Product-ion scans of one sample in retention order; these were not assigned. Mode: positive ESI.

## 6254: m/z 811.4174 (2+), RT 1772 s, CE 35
308.1320(4); 666.0611(12); 680.0847(53); 681.0040(9); 722.3623(8); 723.0657(7); 728.0728(5); 736.5865(100); 737.4904(20); 788.0927(18); 789.0053(5); 792.9973(5); 793.6478(6); 801.7956(4); 994.3891(6); 1065.5239(7); 1066.5345(5); 1164.5107(17); 1165.5103(8); 1166.5936(3); 1221.5570(6); 1222.5376(3)

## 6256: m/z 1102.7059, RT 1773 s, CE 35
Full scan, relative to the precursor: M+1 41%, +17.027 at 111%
339.2791(6); 357.1784(4); 391.3600(6); 485.3653(23); 486.2159(19); 487.1410(3); 504.2494(3); 598.4805(5); 607.2607(9); 608.4127(7); 632.3487(4); 633.2867(7); 647.2886(35); 648.3391(29); 665.2474(100); 666.3253(88); 730.5626(4); 779.3465(4); 834.4617(4); 835.4470(3); 873.8965(4); 891.4036(4); 892.4261(12); 893.3419(9); 989.6013(4); 1043.3701(7); 1044.4476(22); 1084.0342(31); 1084.7410(22)

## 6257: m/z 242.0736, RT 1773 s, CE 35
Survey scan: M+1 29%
84.9297(7); 102.0438(32); 105.1171(6); 106.9093(6); 121.0744(12); 134.1747(8); 167.1538(6); 168.1539(40); 169.1276(29); 172.1172(5); 183.1673(11); 184.1779(25); 192.1315(7); 196.1625(14); 196.9557(8); 198.0861(50); 199.1967(20); 201.0386(100); 204.0604(30); 206.0972(35); 210.0684(28); 214.1131(57); 218.1462(10); 223.2768(28); 224.1706(92); 225.1225(6); 226.9806(23); 231.0509(14); 232.9266(18)

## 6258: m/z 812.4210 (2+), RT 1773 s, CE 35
666.9971(10); 680.1635(19); 681.0336(54); 723.2632(13); 728.5087(5); 736.7698(34); 737.4844(100); 738.4603(6); 788.8776(18); 789.5913(7); 794.1070(12); 795.0373(3); 802.3994(5); 803.0122(5); 1066.5839(5); 1067.4697(6); 1164.5934(5); 1165.5911(11); 1166.5532(13); 1167.5131(4); 1222.5964(4); 1223.5345(7)

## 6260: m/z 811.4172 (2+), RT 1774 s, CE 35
665.7606(6); 666.5422(10); 680.0923(47); 681.0627(12); 722.6539(13); 723.4754(3); 727.6083(4); 736.6046(100); 737.5552(17); 788.0793(20); 788.9977(5); 793.1994(6); 793.9968(4); 801.7123(6); 994.3943(4); 1065.5066(7); 1066.5232(5); 1164.4868(15); 1165.5121(9); 1166.5511(3); 1221.5741(7); 1222.5742(5)

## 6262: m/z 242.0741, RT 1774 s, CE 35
88.0067(4); 106.0844(5); 127.0349(3); 137.9915(5); 153.1291(6); 168.1122(27); 181.9933(11); 184.1521(4); 185.0865(14); 186.1902(7); 189.1280(7); 192.1402(7); 195.1199(5); 198.1667(29); 200.9916(100); 204.0056(55); 206.1792(50); 210.1159(9); 214.1619(36); 214.9545(23); 216.1837(17); 218.9608(5); 220.0874(10); 225.2026(32); 227.2210(10); 228.2760(13); 230.0978(16); 232.8972(79); 238.8807(7)

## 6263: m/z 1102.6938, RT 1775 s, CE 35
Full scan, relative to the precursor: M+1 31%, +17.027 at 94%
339.1193(14); 340.1358(4); 372.4418(6); 391.3008(3); 485.2617(29); 486.3051(20); 487.2124(10); 504.2262(6); 505.2322(4); 536.2239(6); 607.3090(16); 608.3527(13); 619.5016(3); 632.2148(4); 633.1522(3); 647.2831(37); 648.2603(31); 665.2319(100); 666.2460(99); 745.9898(12); 833.9673(6); 835.1570(6); 875.2114(6); 891.6941(13); 892.4154(20); 893.3177(8); 970.3751(5); 971.2637(10); 989.5973(4); 1043.3662(13); 1044.5452(35); 1057.6301(3); 1074.0564(5); 1083.5464(22); 1084.5668(46)

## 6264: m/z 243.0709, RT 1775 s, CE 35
77.1062(5); 144.0897(7); 145.1706(8); 149.1705(12); 158.0759(6); 165.1112(3); 171.9778(28); 177.0608(11); 181.1767(9); 181.8805(5); 183.0231(7); 185.2287(22); 187.1980(17); 189.1860(5); 195.1776(5); 199.0378(100); 201.9793(35); 203.1975(14); 204.2134(6); 213.1714(6); 215.1729(11); 216.2381(8); 218.1891(7); 220.2704(4); 222.1050(75); 224.1509(13); 225.1570(78)

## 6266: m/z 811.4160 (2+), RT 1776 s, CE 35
666.0444(13); 680.0547(45); 681.0125(11); 722.6329(10); 736.5696(100); 737.4703(19); 788.1499(17); 789.1918(3); 793.2504(6); 794.1719(3); 801.6982(6); 994.4495(4); 1065.5059(6); 1066.5314(4); 1164.5286(15); 1165.5481(9); 1166.7112(3); 1221.6112(6); 1222.5876(4)

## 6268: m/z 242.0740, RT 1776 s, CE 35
101.9630(5); 110.1123(7); 125.0898(9); 130.1623(3); 136.8255(3); 150.1203(4); 157.0854(4); 167.2099(4); 168.0778(28); 170.1590(6); 180.9007(8); 181.8142(3); 184.1031(14); 185.2178(17); 186.1800(5); 186.9526(3); 193.1404(18); 196.1233(23); 197.1406(22); 197.9516(6); 200.2155(25); 201.1221(100); 203.9227(24); 205.2285(37); 213.9001(23); 221.1920(46); 221.8823(59); 223.1209(26); 224.1759(44); 225.2417(9); 230.2717(23); 234.2435(29)

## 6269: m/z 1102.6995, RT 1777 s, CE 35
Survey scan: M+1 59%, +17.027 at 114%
339.2418(8); 485.3200(13); 486.2720(15); 487.1750(8); 504.3702(4); 514.3340(3); 599.3577(5); 607.5162(5); 608.4709(7); 619.2549(3); 632.3833(5); 647.4404(17); 648.3948(25); 665.2056(74); 666.2378(100); 835.2080(5); 859.3599(3); 875.4214(4); 891.4229(4); 892.4705(7); 893.3530(8); 970.8564(3); 971.6122(4); 1044.3804(27); 1083.4961(5); 1084.4979(36)

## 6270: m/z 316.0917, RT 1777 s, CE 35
107.0997(7); 134.1167(10); 144.8744(7); 147.0857(9); 167.0831(15); 176.1155(8); 191.1961(8); 208.0927(6); 222.1385(16); 225.9337(13); 227.2503(6); 230.0481(8); 238.9216(9); 241.2319(6); 248.9129(22); 253.1613(12); 256.0319(22); 257.1547(7); 258.0528(26); 259.0733(17); 260.2908(8); 261.2199(11); 270.2917(81); 273.1428(29); 274.2259(33); 274.9758(43); 279.0505(11); 280.8669(7); 287.8225(65); 288.8616(27); 289.8879(9); 298.2309(100); 300.7911(28); 302.7780(19); 307.0914(25); 312.3044(10)

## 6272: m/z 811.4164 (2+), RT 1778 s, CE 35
308.1705(4); 438.9977(3); 538.1904(5); 665.8694(13); 666.6399(11); 680.0473(82); 681.0306(13); 722.6032(20); 723.6063(4); 727.7265(8); 728.6071(4); 736.3306(84); 737.0167(100); 737.9412(8); 787.8730(19); 788.5909(19); 793.2172(13); 794.1564(6); 801.3993(4); 802.1298(6); 994.3809(6); 1065.4551(11); 1066.5532(9); 1164.5630(30); 1165.5406(17); 1166.6025(4); 1221.6108(13); 1222.6260(7)

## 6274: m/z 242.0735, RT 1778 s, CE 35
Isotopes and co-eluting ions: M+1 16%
101.9653(14); 118.1119(4); 121.0245(7); 122.0259(10); 140.1406(16); 146.1044(9); 156.1661(4); 176.1950(9); 182.1027(10); 184.1697(18); 185.0260(7); 196.0879(12); 198.1921(24); 201.0757(100); 201.8732(5); 203.9773(9); 223.2195(30); 224.1181(68); 229.9037(17)

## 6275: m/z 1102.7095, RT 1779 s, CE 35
339.2549(7); 340.1686(5); 391.2652(3); 485.3268(23); 486.3559(17); 487.2189(6); 504.3484(6); 514.3594(3); 536.1644(3); 598.2605(7); 599.3606(4); 607.3431(6); 608.2904(7); 647.3120(24); 648.3988(26); 665.2213(93); 666.3820(100); 834.0743(4); 860.5443(6); 876.6344(3); 891.6829(8); 892.4167(15); 893.3271(6); 970.8627(4); 971.6560(6); 1043.5754(7); 1044.4581(26); 1083.6229(12); 1084.5898(40)

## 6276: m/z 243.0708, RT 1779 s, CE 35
102.0130(7); 116.1564(4); 143.1330(8); 145.0079(4); 148.0526(5); 163.0296(11); 171.9933(9); 172.9498(4); 180.9984(9); 185.1428(10); 187.1387(19); 197.2450(17); 198.1055(3); 199.0496(46); 200.2173(8); 201.1421(30); 202.0632(90); 206.0325(5); 207.2124(24); 211.1892(9); 212.9460(10); 214.0536(13); 215.1497(23); 219.8904(13); 221.0224(6); 224.2140(13); 225.1075(100); 227.1156(26); 229.2165(13)

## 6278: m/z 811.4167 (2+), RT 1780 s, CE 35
666.0540(12); 680.1013(44); 681.0196(9); 722.3514(8); 723.2202(9); 736.5672(100); 737.5866(18); 787.8249(10); 788.4327(10); 789.1491(6); 793.2610(5); 794.0930(4); 801.7711(6); 994.5063(4); 1065.5000(7); 1066.4908(4); 1164.5558(18); 1165.5275(10); 1166.5721(3); 1221.5475(8); 1222.6136(4)

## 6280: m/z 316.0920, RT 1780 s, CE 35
116.0631(10); 131.1084(7); 132.1760(8); 163.2029(7); 177.0627(8); 177.8844(11); 226.2382(10); 227.2164(11); 229.0447(8); 230.2295(10); 237.0997(7); 248.1425(7); 251.8953(9); 252.9485(14); 261.2177(14); 262.8312(12); 269.9952(98); 271.2542(7); 273.1823(37); 274.1282(26); 275.0199(100); 279.0839(11); 280.0042(10); 284.2935(21); 284.9214(16); 286.1686(25); 287.1783(8); 288.1175(48); 292.3161(12); 293.1847(40); 297.1549(36); 298.2464(92); 299.8697(31); 307.1665(12); 308.2507(16); 309.1847(18)

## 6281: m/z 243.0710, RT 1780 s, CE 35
77.0850(5); 141.9753(4); 143.0368(4); 153.1380(12); 159.1522(6); 167.0742(8); 169.0703(7); 173.1477(23); 195.1616(3); 198.9859(50); 199.9481(3); 201.0790(16); 201.9793(71); 206.7896(16); 213.0440(4); 215.0823(36); 219.9412(27); 223.2199(29); 223.9671(14); 225.1836(100); 234.9907(24)

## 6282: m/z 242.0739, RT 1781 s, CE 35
92.8969(4); 101.9732(11); 114.1151(13); 115.0575(4); 141.9972(8); 148.9379(11); 153.1390(17); 154.0875(4); 157.1301(30); 159.1399(15); 168.1518(32); 169.1692(13); 169.9508(4); 171.0918(22); 176.9959(5); 178.9505(4); 182.2101(15); 183.0533(7); 186.1386(35); 188.2064(7); 192.0481(18); 197.0322(12); 198.1932(11); 201.1096(60); 203.9115(15); 207.0594(8); 209.0500(5); 213.8320(50); 222.2242(45); 224.1675(100); 226.9597(7); 233.9161(11); 234.9029(10)

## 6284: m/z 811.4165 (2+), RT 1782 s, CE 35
666.1049(14); 680.0606(50); 680.9603(10); 722.6642(13); 727.9384(6); 736.5917(100); 737.4094(18); 788.1227(17); 789.1203(4); 792.7715(4); 793.4388(6); 794.0790(3); 801.6730(6); 994.4431(4); 1065.4999(6); 1066.5035(4); 1164.5242(15); 1165.5588(11); 1166.5651(4); 1221.5049(6); 1222.5432(4)

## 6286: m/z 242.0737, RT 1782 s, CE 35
88.0713(13); 107.0896(3); 120.9766(5); 141.0767(4); 145.0804(10); 153.1305(5); 158.1240(6); 161.9699(3); 167.0717(7); 168.1033(7); 176.0284(3); 181.0638(13); 186.8172(8); 200.9116(100); 204.1078(25); 205.1393(7); 205.9169(13); 211.9043(12); 221.0694(15); 221.7558(14); 223.9791(41); 225.0250(18); 229.7697(3); 234.0824(8)

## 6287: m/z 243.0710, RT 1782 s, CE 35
88.1240(6); 95.0457(7); 102.0580(5); 172.0485(5); 184.9671(11); 187.2219(7); 197.2126(6); 199.0147(40); 200.1315(8); 201.2554(28); 202.0309(54); 207.1046(11); 208.1845(3); 209.7763(3); 222.0911(13); 222.8872(11); 225.1485(100); 229.2337(17)

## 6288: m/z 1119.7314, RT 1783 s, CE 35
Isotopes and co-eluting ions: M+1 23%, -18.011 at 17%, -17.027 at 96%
485.1533(6); 608.1705(5); 626.4604(12); 730.2545(26); 795.1283(4); 850.8566(39); 927.5909(11); 944.3363(12); 961.8260(56); 995.6494(47); 1029.0061(13); 1039.7814(100); 1049.0536(9); 1051.0657(20); 1055.1075(25); 1057.8511(19); 1072.2562(34); 1073.4657(12); 1095.1677(10); 1098.2625(27); 1102.1927(23)

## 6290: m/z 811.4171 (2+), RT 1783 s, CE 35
308.2813(4); 538.2701(3); 666.0621(18); 680.1078(75); 680.9448(15); 722.6529(25); 723.6237(5); 727.7158(10); 728.7718(3); 736.3072(81); 737.0353(100); 738.0042(5); 788.2226(34); 789.2642(5); 793.0538(12); 793.9437(7); 801.7413(14); 994.4852(7); 1065.4835(11); 1066.5345(6); 1164.6335(26); 1165.5815(16); 1166.6179(6); 1221.4816(13); 1222.5459(6)

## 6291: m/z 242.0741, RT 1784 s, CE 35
74.0126(3); 91.0396(7); 93.0629(7); 109.0535(6); 138.1805(19); 147.0663(8); 148.9203(3); 152.9347(5); 154.1025(5); 178.0007(26); 184.1019(6); 195.8741(4); 198.0543(12); 199.1544(29); 200.8519(97); 204.0945(26); 205.1111(18); 205.9124(3); 208.1746(4); 209.9603(19); 211.8928(6); 214.1664(26); 219.1656(10); 221.8181(21); 224.2457(100); 227.1838(12); 233.2187(16); 234.0886(24)

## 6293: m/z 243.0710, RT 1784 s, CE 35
88.1235(3); 143.0866(5); 146.8643(7); 149.1498(9); 150.0761(8); 157.1860(5); 169.1339(4); 170.9494(4); 174.9966(4); 185.2144(14); 187.1210(4); 199.0755(92); 202.0612(100); 211.2551(12); 212.1338(22); 216.0448(11); 222.2312(20); 225.1010(66); 235.0604(62); 237.8707(9)

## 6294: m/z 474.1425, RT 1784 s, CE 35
301.7910(4); 381.3606(4); 383.8750(4); 385.0818(21); 386.0124(42); 387.0963(15); 388.1766(4); 393.2730(8); 402.0271(3); 402.9545(3); 403.9301(10); 414.3419(5); 427.5086(9); 428.1940(13); 431.4357(7); 432.9888(100); 442.0957(6); 455.1993(5); 456.1872(6); 457.3791(7); 458.0625(22); 459.0014(7)

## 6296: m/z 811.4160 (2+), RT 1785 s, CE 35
665.7867(7); 666.5120(10); 680.1370(49); 681.0761(7); 722.7106(11); 727.7512(3); 736.5576(100); 737.4825(17); 788.0529(16); 789.0214(4); 793.7202(5); 994.5008(3); 1065.4674(8); 1066.5250(3); 1164.5527(14); 1165.5701(10); 1166.5417(4); 1221.6407(7); 1222.5985(4)

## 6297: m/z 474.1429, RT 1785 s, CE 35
302.0161(5); 368.2727(3); 385.0735(9); 386.1020(18); 386.9727(14); 388.1365(5); 428.0190(13); 432.9786(100); 456.0915(6); 457.9231(11); 458.8403(3)

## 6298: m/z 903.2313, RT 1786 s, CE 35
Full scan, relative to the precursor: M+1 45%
273.2262(7); 287.2445(100); 290.9211(15); 388.9620(5); 413.0946(13); 449.0166(15); 454.5536(9); 455.1766(44); 562.0519(5); 575.2262(4); 581.3521(4); 594.8920(6); 616.6705(6); 646.4330(6); 708.3774(4); 713.0014(17); 722.8403(5); 723.7106(5); 740.2945(29); 740.9727(45); 780.4338(5); 791.1260(4); 812.8718(10); 820.1468(7); 842.3499(3); 859.7679(9); 860.5983(10); 866.0634(12); 871.9650(4); 875.5781(4); 883.8842(5); 885.2569(4); 886.0396(12)

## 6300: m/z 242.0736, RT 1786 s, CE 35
105.0282(6); 118.1265(6); 122.0623(12); 123.1216(27); 143.0609(9); 148.0412(17); 148.8752(9); 150.1062(8); 155.0077(16); 158.0522(45); 167.2146(3); 168.0964(33); 170.0901(41); 170.8589(27); 176.2096(6); 177.0273(13); 179.9831(11); 181.9993(29); 183.1429(4); 184.2188(14); 196.2011(30); 197.1041(26); 198.1119(27); 201.1294(100); 204.1634(72); 206.0317(34); 211.0233(10); 212.1009(4); 214.2244(15); 219.1436(32); 223.2597(26); 224.1891(73); 225.1479(30); 227.2157(4); 228.0510(17)

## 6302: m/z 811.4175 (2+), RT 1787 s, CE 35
666.0793(14); 680.1011(53); 681.0186(12); 722.3972(8); 723.1147(10); 727.8162(5); 736.5842(100); 737.5461(18); 787.8317(10); 788.5433(14); 793.0471(7); 793.8477(5); 801.7036(7); 994.4467(5); 1065.4952(7); 1066.6306(4); 1164.5286(18); 1165.5575(9); 1221.6602(7); 1222.6238(5)

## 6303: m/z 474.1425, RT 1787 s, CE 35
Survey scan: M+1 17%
302.9506(4); 385.0166(4); 386.0670(7); 387.1308(3); 427.9758(8); 433.0366(100); 455.8113(5); 458.2191(3)

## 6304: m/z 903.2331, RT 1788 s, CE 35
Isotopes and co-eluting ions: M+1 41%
287.1610(100); 291.0186(7); 309.2294(10); 357.1517(8); 407.2977(6); 448.7333(16); 454.9191(92); 455.7333(7); 463.0372(7); 493.4401(10); 525.1404(7); 529.2365(9); 534.3318(16); 563.3271(5); 577.2004(13); 616.8337(24); 673.4589(22); 713.9194(6); 723.5195(12); 740.3897(20); 741.0606(41); 777.1813(8); 781.0532(9); 811.4774(6); 812.9573(6); 814.6578(26); 817.2228(8); 828.4327(6); 835.7980(11); 837.5865(11); 842.8401(13); 849.2242(13); 856.8839(5); 865.0538(32); 885.4752(13); 887.0837(7)

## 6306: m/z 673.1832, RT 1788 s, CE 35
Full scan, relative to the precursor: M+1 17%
217.0658(4); 347.0298(27); 389.0481(9); 431.4453(3); 433.0394(100); 463.1513(4); 507.1083(6); 569.0510(6); 586.3458(3); 586.9828(20); 611.0222(6); 628.9417(22); 655.0375(4)

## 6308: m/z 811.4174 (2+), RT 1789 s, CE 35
665.7935(7); 666.5064(7); 680.0869(52); 681.1662(10); 722.4438(6); 723.1583(12); 727.7162(4); 728.6407(3); 736.6041(100); 737.5059(21); 788.0942(17); 789.0116(5); 793.2574(9); 794.0767(5); 801.6966(5); 994.4488(4); 1065.4817(7); 1066.4888(5); 1164.5811(15); 1165.5588(11); 1221.5601(7); 1222.6406(4)

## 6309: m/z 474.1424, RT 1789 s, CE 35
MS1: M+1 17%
385.1779(5); 386.1330(13); 387.1364(6); 427.9642(5); 432.9514(100); 456.2013(5); 458.1190(5)

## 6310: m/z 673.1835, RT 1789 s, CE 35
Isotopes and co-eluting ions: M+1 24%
347.0796(30); 389.0189(9); 433.0072(100); 463.0995(3); 507.0057(5); 569.0790(5); 586.9168(19); 610.9553(5); 628.9028(17); 655.0542(6)

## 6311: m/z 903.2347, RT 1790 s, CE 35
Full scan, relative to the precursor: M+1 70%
286.9811(100); 291.1163(11); 309.3711(3); 365.0608(4); 395.1559(19); 408.9744(4); 454.8904(48); 501.7073(3); 529.2960(4); 576.9147(4); 588.8102(7); 595.2571(11); 612.1912(3); 616.9616(12); 647.3016(10); 651.6727(4); 722.9387(13); 729.0323(11); 736.8781(6); 740.7517(54); 746.1464(19); 747.8107(21); 758.2895(9); 770.4824(7); 772.1924(6); 782.4670(6); 813.5386(8); 843.2285(4); 845.4676(9); 847.8709(4); 852.0402(6); 857.6534(10); 865.1932(5); 866.9289(11); 884.4227(12); 885.2969(14)

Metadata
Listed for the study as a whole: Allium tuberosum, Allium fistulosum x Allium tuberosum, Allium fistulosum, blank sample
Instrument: LTQ-FT (Thermo Fisher Scientific)
This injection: organism: Allium fistulosum; tissue: leaf; cultivar: Nissatonegi
Project: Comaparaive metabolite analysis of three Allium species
